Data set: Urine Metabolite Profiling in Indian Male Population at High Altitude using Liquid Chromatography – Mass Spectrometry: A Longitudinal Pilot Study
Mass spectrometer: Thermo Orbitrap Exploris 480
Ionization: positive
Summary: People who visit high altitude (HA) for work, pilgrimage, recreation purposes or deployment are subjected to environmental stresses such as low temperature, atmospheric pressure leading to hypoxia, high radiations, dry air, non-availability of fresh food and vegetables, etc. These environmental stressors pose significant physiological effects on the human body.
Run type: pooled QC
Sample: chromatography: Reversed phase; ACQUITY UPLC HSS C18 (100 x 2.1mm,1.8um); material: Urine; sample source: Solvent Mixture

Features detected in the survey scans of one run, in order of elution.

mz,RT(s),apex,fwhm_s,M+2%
494.239,425,6.8e6,6,-
424.219,425,6.4e6,4,-
247.133,425,6.4e6,5,-
653.401,425,5.3e6,4,-
310.167,425,3.9e6,8,-
203.143,425,3.5e6,27,-
372.239,425,2.1e6,8,-
502.193,425,2.0e6,4,-
251.128,426,1.3e7,13,-
462.234,426,1.3e7,4,-
270.153,426,5.7e6,4,-
634.380,426,5.6e6,4,-
310.227,426,4.5e6,9,-
505.240,426,3.7e6,4,-
281.175,426,3.2e6,35,-
500.250,426,2.8e6,6,-
159.117,426,2.7e6,20,-
360.185,426,2.7e6,22,-
360.239,426,2.2e6,6,-
295.166,427,1.3e7,6,-
213.149,427,1.3e7,5,-
273.181,427,6.2e6,4,-
527.286,427,6.1e6,5,-
382.260,427,5.2e6,8,-
411.164,427,3.9e6,6,-
373.186,427,3.6e6,5,-
335.222,427,3.3e6,13,-
293.212,427,3.2e6,23,-
487.255,427,2.6e6,17,-
473.213,427,2.6e6,8,-
434.203,427,2.3e6,13,-
324.218,428,1.9e7,4,-
368.153,428,1.7e7,4,-
511.284,428,9.9e6,4,-
460.219,428,9.1e6,10,-
332.244,428,8.6e6,6,-
529.295,428,6.9e6,4,-
446.203,428,5.4e6,8,-
334.202,428,4.6e6,5,-
318.210,428,3.8e6,6,-
352.213,428,3.4e6,19,-
177.128,428,3.4e6,7,-
503.224,428,2.6e6,10,-
404.192,429,1.8e7,5,-
416.156,429,1.5e7,4,-
472.219,429,1.3e7,5,-
292.158,429,1.0e7,7,-
403.161,429,5.2e6,4,-
471.234,429,4.8e6,8,-
223.097,429,3.9e6,7,-
290.142,429,3.6e6,6,-
163.112,429,2.2e6,12,-
334.129,429,2.1e6,4,-
628.370,430,9.9e6,4,-
145.065,430,7.6e6,4,-
473.239,430,6.6e6,5,-
478.208,430,6.4e6,5,-
476.192,430,6.0e6,4,-
372.275,430,5.7e6,5,-
530.297,430,5.5e6,7,-
501.263,430,4.6e6,3,-
220.097,430,4.5e6,4,-
477.263,430,3.7e6,5,-
418.245,430,3.2e6,7,-
353.196,430,3.0e6,14,-
275.201,430,2.8e6,25,-
277.144,430,2.7e6,11,-
355.212,430,2.0e6,29,-
197.154,430,2.0e6,20,-
546.256,431,1.7e7,4,-
498.271,431,9.8e6,4,-
237.149,431,8.6e6,12,-
466.317,431,5.9e6,4,-
544.313,431,5.6e6,4,-
319.227,431,5.2e6,13,-
295.154,431,3.8e6,17,-
305.179,431,3.2e6,4,-
463.235,431,3.0e6,7,-
359.207,431,2.9e6,17,-
645.384,431,2.8e6,4,-
177.164,431,2.8e6,16,-
261.185,431,2.8e6,9,-
335.186,431,2.5e6,12,-
562.323,431,2.1e6,10,-
313.165,431,2.0e6,10,-
399.202,432,1.3e7,5,-
524.307,432,1.1e7,7,-
241.180,432,7.0e6,6,-
259.191,432,6.1e6,5,-
295.227,432,5.9e6,5,-
507.281,432,5.5e6,5,-
261.113,432,5.4e6,3,-
313.238,432,4.8e6,5,-
247.170,432,4.7e6,11,-
532.313,432,4.4e6,6,-
471.260,432,4.3e6,7,-
558.292,432,3.9e6,5,-
279.123,432,3.7e6,5,-
265.180,432,3.5e6,47,-
392.192,432,3.1e6,7,-
502.302,432,2.9e6,5,-
283.191,432,2.9e6,36,-
369.191,432,2.7e6,10,-
387.202,432,2.6e6,7,-
215.165,432,2.5e6,14,-
181.123,432,2.3e6,12,-
245.118,433,1.3e7,4,-
764.407,433,1.2e7,4,-
243.159,433,8.4e6,4,-
201.164,433,8.2e6,8,-
408.224,433,7.7e6,7,-
153.128,433,7.1e6,5,-
263.128,433,6.7e6,4,-
395.207,433,6.3e6,5,-
490.208,433,5.0e6,6,-
506.205,433,4.2e6,8,-
226.372,433,4.1e6,17,-
298.165,433,3.7e6,5,-
430.244,433,3.6e6,11,-
164.038,433,3.6e6,9,-
255.142,433,3.3e6,4,-
431.228,433,3.2e6,12,-
273.185,433,2.3e6,13,-
245.154,433,2.3e6,29,-
375.202,433,2.1e6,6,-
279.196,433,2.1e6,12,-
201.055,434,1.2e7,4,-
388.133,434,1.2e7,4,-
272.168,434,1.1e7,6,-
237.185,434,1.0e7,6,-
450.217,434,9.4e6,7,-
397.187,434,4.1e6,8,-
424.219,434,3.7e6,6,-
390.232,434,3.1e6,4,-
311.222,434,2.6e6,12,-
377.197,434,2.3e6,8,-
461.239,434,2.3e6,25,-
109.101,434,2.0e6,29,-
529.240,435,1.7e7,5,-
119.086,435,1.6e7,5,-
448.219,435,1.3e7,9,-
465.249,435,1.1e7,5,-
444.224,435,6.7e6,19,-
179.107,435,5.8e6,5,-
413.181,435,5.1e6,6,-
297.170,435,4.3e6,7,-
492.224,435,4.2e6,7,-
474.271,435,3.7e6,4,-
151.112,435,3.2e6,6,-
263.165,435,3.1e6,24,-
315.181,435,2.9e6,10,-
642.349,435,2.7e6,9,-
221.121,435,2.6e6,4,-
280.191,435,2.5e6,4,-
261.149,435,2.5e6,14,-
357.228,435,2.5e6,14,-
386.254,435,2.4e6,12,-
302.143,435,2.2e6,5,-
306.137,436,1.7e7,5,-
504.281,436,1.3e7,7,-
451.195,436,9.4e6,5,-
427.197,436,8.8e6,5,-
370.169,436,8.4e6,4,-
277.217,436,7.1e6,9,-
253.144,436,7.0e6,6,-
251.165,436,6.7e6,5,-
160.133,436,6.4e6,4,-
214.144,436,4.8e6,5,-
247.133,436,4.2e6,9,-
288.127,436,3.7e6,5,-
369.228,436,3.6e6,24,-
443.228,436,3.0e6,17,-
531.281,436,2.8e6,5,-
544.276,436,2.6e6,10,-
293.175,436,2.4e6,9,-
336.163,436,2.3e6,4,-
518.260,436,2.2e6,28,-
356.117,436,1.9e6,4,-
316.158,436,1.9e6,7,-
408.260,436,1.9e6,9,-
534.328,437,1.5e7,4,-
478.266,437,1.3e7,11,-
360.275,437,8.7e6,4,-
156.139,437,8.4e6,4,-
277.180,437,8.4e6,5,-
531.256,437,7.1e6,4,-
432.224,437,6.9e6,14,-
177.091,437,3.7e6,5,-
420.224,437,3.5e6,6,-
295.191,437,2.8e6,14,-
351.217,437,2.7e6,39,-
344.244,438,1.4e7,5,-
251.128,438,9.2e6,4,-
233.118,438,8.8e6,4,-
296.186,438,7.2e6,5,-
310.165,438,5.8e6,4,-
389.218,438,5.2e6,5,-
305.212,438,5.1e6,3,-
298.202,438,4.2e6,5,-
286.165,438,4.2e6,4,-
